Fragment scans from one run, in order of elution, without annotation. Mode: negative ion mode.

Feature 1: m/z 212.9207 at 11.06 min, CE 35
128.8309 (100)

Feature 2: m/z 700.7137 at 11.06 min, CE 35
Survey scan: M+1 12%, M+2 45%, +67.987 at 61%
616.5688 (100),
532.6355 (43),
534.6086 (29),
448.3262 (28),
280.8414 (15),
617.3140 (14),
464.6577 (11),
640.5148 (11),
684.4813 (6)

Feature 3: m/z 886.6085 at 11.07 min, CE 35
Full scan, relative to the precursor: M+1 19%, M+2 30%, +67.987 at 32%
802.4025 (100),
717.6443 (78),
718.5450 (74),
801.5139 (42),
634.4785 (36),
800.5020 (20),
632.4663 (20),
550.4078 (18),
716.2687 (18),
547.9702 (12),
548.6775 (12),
778.7580 (10),
380.0842 (10),
466.3854 (8),
720.3194 (8),
464.5482 (6),
749.4366 (5),
380.9492 (5),
467.2292 (5),
748.8132 (4)

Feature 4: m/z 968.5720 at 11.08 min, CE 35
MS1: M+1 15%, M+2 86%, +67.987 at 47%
800.3169 (100),
716.3044 (94),
883.9810 (84),
799.5810 (77),
632.2258 (56),
882.8920 (18),
884.7513 (12),
802.4869 (9),
801.7701 (6),
548.4786 (6),
803.4803 (5),
838.4286 (5),
714.4509 (5),
547.5974 (4)

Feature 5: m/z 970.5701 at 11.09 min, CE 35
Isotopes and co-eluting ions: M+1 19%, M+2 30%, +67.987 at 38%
886.4106 (100),
885.5208 (97),
801.8983 (71),
800.7471 (69),
803.1359 (39),
718.0164 (38),
716.2910 (23),
634.1899 (17),
550.4843 (14),
953.2822 (12),
896.2426 (11),
549.6041 (10),
720.3438 (10),
761.8453 (9),
883.8248 (9),
798.6582 (7),
799.7083 (7),
833.7432 (6),
464.7563 (6),
803.7430 (6),
548.6378 (5),
632.6499 (4)

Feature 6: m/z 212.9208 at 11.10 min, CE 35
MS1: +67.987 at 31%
128.8423 (100)

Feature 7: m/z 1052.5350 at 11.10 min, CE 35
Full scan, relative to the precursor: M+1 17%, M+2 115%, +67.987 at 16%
830.8945 (100),
716.4437 (34),
968.0903 (18),
632.4150 (7)

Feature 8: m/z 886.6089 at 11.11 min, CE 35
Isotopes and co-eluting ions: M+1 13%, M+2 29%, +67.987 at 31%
802.4151 (100),
718.0079 (91),
801.6310 (71),
632.3041 (58),
634.4627 (54),
718.6633 (52),
548.5091 (36),
716.4510 (34),
800.7253 (26),
633.5814 (25),
466.3708 (25),
719.6135 (24),
550.3884 (23),
720.5480 (19),
549.5138 (11),
748.9099 (9),
636.5849 (9),
464.5447 (8),
706.2557 (5),
840.6740 (5),
749.8890 (5),
803.2314 (5)

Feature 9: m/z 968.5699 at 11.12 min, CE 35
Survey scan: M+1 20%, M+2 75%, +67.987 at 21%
800.1822 (100),
716.1945 (48),
884.3234 (47),
632.1602 (33),
548.4738 (30),
883.3788 (22),
464.5285 (15),
921.3972 (12),
798.1592 (11),
632.9558 (8),
885.0585 (6),
716.8990 (6),
802.7592 (6),
782.5999 (5),
805.7650 (5),
630.8764 (5)

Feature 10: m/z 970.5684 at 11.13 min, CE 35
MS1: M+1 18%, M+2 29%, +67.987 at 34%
885.5964 (100),
802.4378 (70),
801.4984 (57),
803.4514 (29),
717.6480 (23),
886.6404 (23),
718.5273 (20),
633.8047 (12),
716.3618 (10),
550.4872 (9),
834.4901 (8),
634.8701 (7),
884.5069 (7),
632.8157 (5),
874.6508 (5),
839.0425 (4),
863.2912 (4),
548.3929 (4)

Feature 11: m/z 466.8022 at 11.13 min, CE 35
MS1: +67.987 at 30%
383.0106 (100),
382.2209 (34),
380.9524 (27),
298.8057 (10)

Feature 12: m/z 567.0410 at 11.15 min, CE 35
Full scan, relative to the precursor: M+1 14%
325.0504 (100)

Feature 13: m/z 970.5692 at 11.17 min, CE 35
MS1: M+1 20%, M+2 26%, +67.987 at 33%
885.5651 (100),
801.7425 (72),
886.5578 (72),
717.8367 (56),
800.4564 (33),
718.7405 (31),
802.5682 (30),
803.6910 (26),
923.8933 (20),
632.5576 (15),
550.5554 (13),
634.4540 (11),
883.9649 (10),
716.6772 (8),
725.2280 (8),
832.9904 (6),
924.6606 (6),
549.0342 (5)

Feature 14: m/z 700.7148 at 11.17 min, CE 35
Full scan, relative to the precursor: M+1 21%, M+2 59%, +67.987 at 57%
616.5045 (100),
532.5438 (57),
534.6673 (13),
364.9553 (11),
464.4578 (6),
614.9766 (6),
654.6051 (6)

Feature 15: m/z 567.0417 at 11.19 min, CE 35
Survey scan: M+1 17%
325.0407 (100)

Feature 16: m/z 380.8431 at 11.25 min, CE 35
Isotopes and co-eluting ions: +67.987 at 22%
296.7659 (100),
271.0870 (56),
353.2014 (8),
270.0148 (5)

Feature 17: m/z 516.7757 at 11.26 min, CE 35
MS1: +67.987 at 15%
432.8589 (100),
499.1754 (55),
337.2238 (25),
430.7090 (25),
450.3394 (6),
498.5460 (5),
293.2133 (5)

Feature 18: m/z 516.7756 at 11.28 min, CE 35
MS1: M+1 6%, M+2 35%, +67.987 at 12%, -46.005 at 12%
432.9540 (100),
498.6907 (54),
337.0800 (38),
499.3400 (12),
430.9299 (11),
450.2339 (10),
293.2335 (4)

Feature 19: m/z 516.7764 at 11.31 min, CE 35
432.9343 (100),
430.7645 (30),
499.0179 (27),
337.2344 (17),
450.3701 (6)

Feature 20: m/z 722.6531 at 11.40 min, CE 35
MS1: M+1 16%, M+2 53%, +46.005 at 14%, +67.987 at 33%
676.4926 (100),
638.5775 (44),
592.5789 (15),
554.6083 (10)

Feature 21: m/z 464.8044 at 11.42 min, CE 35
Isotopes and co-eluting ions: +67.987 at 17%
380.6784 (100),
296.7701 (25)

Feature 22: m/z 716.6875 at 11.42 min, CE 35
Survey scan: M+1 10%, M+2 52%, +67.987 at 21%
632.7280 (100),
548.6302 (85),
670.5429 (55),
288.9995 (8),
640.5153 (5)

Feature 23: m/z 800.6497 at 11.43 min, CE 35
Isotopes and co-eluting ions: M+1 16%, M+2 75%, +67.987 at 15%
716.4512 (100),
632.4028 (85),
548.5326 (83),
464.5623 (19),
380.8045 (10),
714.1087 (6),
630.3594 (5)

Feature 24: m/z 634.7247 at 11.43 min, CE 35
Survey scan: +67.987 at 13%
550.6613 (100),
466.4958 (45),
382.7639 (19),
464.4706 (17),
548.5893 (16),
549.9995 (12),
380.7943 (10)

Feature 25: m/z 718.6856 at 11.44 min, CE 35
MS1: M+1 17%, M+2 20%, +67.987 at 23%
634.5038 (100),
550.4456 (89),
548.4282 (31),
466.4952 (24),
633.8168 (17),
380.7162 (11),
632.3782 (9),
464.6732 (8),
672.5076 (7),
296.9577 (5),
298.7223 (4)

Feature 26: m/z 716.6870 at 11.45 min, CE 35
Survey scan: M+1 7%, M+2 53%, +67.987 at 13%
548.4692 (100),
632.6799 (60),
632.0091 (50),
380.7067 (25),
670.4493 (25),
464.5001 (23),
549.2108 (5)

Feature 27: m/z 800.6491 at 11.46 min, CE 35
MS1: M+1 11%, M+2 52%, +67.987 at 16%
716.3846 (100),
548.5667 (73),
632.3521 (65),
464.5647 (38),
380.6636 (14),
715.7590 (12),
296.6981 (7),
630.9285 (4)

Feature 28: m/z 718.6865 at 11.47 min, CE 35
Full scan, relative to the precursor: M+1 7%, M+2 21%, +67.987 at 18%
634.4515 (100),
550.4474 (54),
548.4503 (25),
632.6036 (25),
380.7242 (13),
633.5894 (5),
465.7316 (5)

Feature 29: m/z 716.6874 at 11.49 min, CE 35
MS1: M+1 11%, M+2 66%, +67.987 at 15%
548.5740 (100),
632.3713 (75),
464.5428 (52),
670.4367 (20),
380.7521 (18),
633.0707 (5),
643.0961 (4),
584.7326 (4)

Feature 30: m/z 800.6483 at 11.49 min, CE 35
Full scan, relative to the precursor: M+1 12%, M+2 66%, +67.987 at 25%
716.2791 (100),
548.4026 (77),
632.3343 (71),
464.4507 (15),
714.5997 (4)

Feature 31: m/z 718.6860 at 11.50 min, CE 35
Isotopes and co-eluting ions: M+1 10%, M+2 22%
550.5118 (100),
634.6387 (95),
466.6986 (36),
633.8105 (33),
464.5272 (24),
548.4053 (24),
380.8145 (24),
549.6380 (17),
632.4503 (16),
382.7064 (14),
465.8796 (5)

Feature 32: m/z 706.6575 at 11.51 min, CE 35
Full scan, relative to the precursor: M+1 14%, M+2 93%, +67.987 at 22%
622.4234 (100),
538.5923 (96),
454.5261 (20),
660.5225 (15)

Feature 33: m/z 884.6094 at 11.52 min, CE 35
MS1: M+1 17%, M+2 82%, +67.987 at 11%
800.3129 (100),
716.5948 (68),
632.3997 (44),
548.4935 (40),
715.8672 (20),
799.6393 (7),
714.5676 (6),
463.9945 (5)

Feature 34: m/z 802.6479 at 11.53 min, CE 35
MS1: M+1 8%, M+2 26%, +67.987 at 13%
634.5672 (100),
718.6252 (72),
717.8567 (67),
550.6072 (54),
464.4687 (45),
716.9269 (33),
548.6672 (28),
549.7973 (22),
632.3729 (19),
380.7439 (10),
298.9067 (7),
732.9525 (7),
467.3082 (6)

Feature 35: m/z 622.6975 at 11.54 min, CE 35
538.4735 (100),
454.5297 (25),
286.8928 (5),
556.6065 (4)

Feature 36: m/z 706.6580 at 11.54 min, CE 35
622.5687 (100),
538.5555 (83),
454.5176 (23),
621.9574 (15),
537.9318 (8),
660.6030 (5)

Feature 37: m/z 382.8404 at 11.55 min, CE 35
298.7782 (100),
296.7599 (37),
128.9175 (5)

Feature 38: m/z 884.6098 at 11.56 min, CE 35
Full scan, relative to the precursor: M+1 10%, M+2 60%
716.3687 (100),
800.4579 (99),
632.4249 (87),
799.6581 (44),
548.7863 (38),
548.1298 (34),
380.7765 (8),
296.7205 (6),
714.5025 (5),
464.7454 (5),
630.5981 (4)

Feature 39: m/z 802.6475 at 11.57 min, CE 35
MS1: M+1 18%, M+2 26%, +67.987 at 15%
718.5776 (100),
634.2773 (70),
717.5770 (29),
548.4770 (28),
716.3840 (17),
382.9259 (14),
550.3320 (13),
635.1154 (8),
465.7412 (6)

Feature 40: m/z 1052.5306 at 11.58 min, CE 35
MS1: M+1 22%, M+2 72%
971.6182 (100),
1009.8533 (94),
650.9419 (39),
968.0098 (38),
945.1907 (33),
951.0186 (26),
632.6938 (14),
884.8540 (14),
883.0616 (12)

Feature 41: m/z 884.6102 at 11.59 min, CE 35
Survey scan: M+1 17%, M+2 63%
716.4286 (100),
632.5964 (64),
800.5157 (57),
548.5103 (53),
799.8711 (35),
464.5352 (20),
380.7977 (15),
715.7538 (12),
714.4251 (6)

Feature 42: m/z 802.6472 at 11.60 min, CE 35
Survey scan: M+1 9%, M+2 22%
718.5508 (100),
634.3651 (89),
717.6329 (56),
632.5051 (21),
550.2535 (16),
663.4908 (13),
591.0246 (9),
548.7810 (8),
464.9432 (6)

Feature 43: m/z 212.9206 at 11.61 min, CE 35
128.8264 (100)

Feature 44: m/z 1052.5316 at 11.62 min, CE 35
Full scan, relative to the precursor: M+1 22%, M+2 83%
800.2682 (100),
716.1229 (36),
967.9414 (26),
548.4912 (10)

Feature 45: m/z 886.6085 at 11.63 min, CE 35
718.4722 (100),
802.3843 (96),
801.4689 (71),
634.3301 (65),
716.4249 (48),
632.4708 (38),
717.6396 (34),
550.5797 (33),
548.4823 (32),
800.1638 (14),
464.7623 (12),
633.1819 (12),
761.9599 (9),
464.0819 (5)

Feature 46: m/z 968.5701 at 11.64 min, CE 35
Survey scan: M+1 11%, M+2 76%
800.4117 (100),
716.3477 (92),
884.6282 (74),
632.3290 (36),
883.6849 (32),
548.5075 (27),
632.9545 (25),
714.5999 (19),
792.0900 (16),
464.3005 (10),
771.4571 (8),
380.7195 (7),
895.6926 (5)

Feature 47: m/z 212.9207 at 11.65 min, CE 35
128.8399 (100)

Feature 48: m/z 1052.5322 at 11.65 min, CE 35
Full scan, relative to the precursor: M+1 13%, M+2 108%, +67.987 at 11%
884.5847 (100),
977.8958 (27)

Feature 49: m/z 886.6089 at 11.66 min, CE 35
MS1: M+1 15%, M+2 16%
802.4290 (100),
718.1602 (92),
801.5607 (49),
716.3500 (48),
548.5242 (43),
550.5827 (36),
632.4323 (26),
634.3322 (25),
466.5212 (13),
718.7874 (11),
813.0157 (10),
750.9214 (10),
800.3212 (9),
631.1475 (7),
635.0102 (7),
803.0928 (7),
839.3922 (5),
678.6695 (5),
382.9496 (5),
807.4572 (4)

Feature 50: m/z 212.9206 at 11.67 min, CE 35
128.8636 (100)

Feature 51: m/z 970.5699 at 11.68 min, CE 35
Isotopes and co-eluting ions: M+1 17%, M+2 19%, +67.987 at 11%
802.1113 (100),
718.3043 (40),
802.7628 (38),
634.4843 (36),
886.5072 (35),
885.5778 (33),
550.5814 (31),
923.6861 (17),
717.6417 (11),
630.9731 (9),
716.4998 (8),
881.3172 (7),
679.8724 (6),
490.1857 (5),
924.5657 (5)

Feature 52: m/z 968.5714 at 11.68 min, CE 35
884.2891 (100),
800.0009 (88),
921.5984 (39),
715.7626 (29),
883.3340 (22),
837.7907 (22),
608.7269 (16),
611.4280 (16),
632.6375 (16),
882.2769 (11),
548.4112 (10),
482.8741 (8),
795.9487 (7),
835.6257 (7),
847.8913 (6),
712.6795 (6),
640.7878 (5),
716.5020 (5)

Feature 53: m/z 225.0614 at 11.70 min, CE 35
179.1134 (100)

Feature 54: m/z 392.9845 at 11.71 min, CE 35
207.1212 (100),
308.9160 (96),
347.1730 (30),
221.0278 (21),
375.0357 (20),
244.8456 (13),
357.2928 (10),
306.8120 (9),
233.2006 (8),
262.8969 (7),
147.0058 (6),
318.9331 (6),
308.0537 (5),
333.4010 (5),
303.2436 (5),
223.0341 (4),
376.1963 (4)

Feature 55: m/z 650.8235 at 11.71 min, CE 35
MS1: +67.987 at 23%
566.8464 (100),
482.8184 (58),
566.2405 (51),
604.8901 (19),
381.1826 (13),
520.8190 (13),
380.3575 (11),
506.1711 (10),
436.9120 (9),
231.0769 (9),
530.0317 (6),
633.3348 (5),
561.7128 (5),
495.2539 (5)

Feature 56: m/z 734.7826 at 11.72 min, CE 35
650.6331 (100),
566.7897 (39),
688.5322 (19),
482.8232 (13),
520.8231 (7),
590.7353 (6),
549.0833 (5),
398.7538 (5)

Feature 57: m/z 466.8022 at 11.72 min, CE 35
382.8440 (100),
380.9099 (34),
299.0341 (16),
301.0761 (12),
421.0519 (10),
369.1341 (9),
304.9970 (6),
449.1154 (4)

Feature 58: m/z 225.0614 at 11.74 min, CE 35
178.9908 (100)

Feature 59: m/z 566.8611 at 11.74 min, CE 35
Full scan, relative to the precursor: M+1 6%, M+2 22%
482.6728 (100),
381.0668 (89),
398.7461 (36),
520.4321 (35),
290.7409 (11),
521.2408 (10),
324.9915 (9),
392.1105 (7),
323.9382 (6),
450.2811 (5),
296.9843 (5),
231.0505 (5),
462.7485 (4)

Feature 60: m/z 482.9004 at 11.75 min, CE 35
398.8571 (100),
436.8026 (20),
333.0548 (9),
314.9608 (9),
396.9798 (7),
230.9258 (6),
220.8807 (6),
465.0234 (6),
296.9554 (5),
355.2020 (5),
146.9384 (4)

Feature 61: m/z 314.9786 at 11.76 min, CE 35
297.2162 (100),
231.0885 (92),
105.0626 (21),
296.0141 (15),
271.2340 (7),
195.1047 (6),
146.9917 (6),
252.2598 (5),
268.7877 (4)

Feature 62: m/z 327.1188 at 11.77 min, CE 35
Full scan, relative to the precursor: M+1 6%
309.0900 (100),
147.1023 (52),
251.0936 (28),
243.0489 (19),
112.9920 (19),
116.9706 (17),
252.0947 (16),
151.1098 (13),
175.0091 (11),
263.0369 (10),
283.1889 (9),
130.8730 (8),
290.9806 (6),
199.2004 (5)

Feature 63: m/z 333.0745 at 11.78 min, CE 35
146.9777 (100),
128.9364 (11)

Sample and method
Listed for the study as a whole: Petroselinum crispum, blank sample
MS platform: LTQ-FT (Thermo Fisher Scientific)
Sample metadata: cultivar: Paramount; organism: Petroselinum crispum; treatment: cultivation shelf grown, 15N labeled
Dataset: LC-MS analysis of parsley
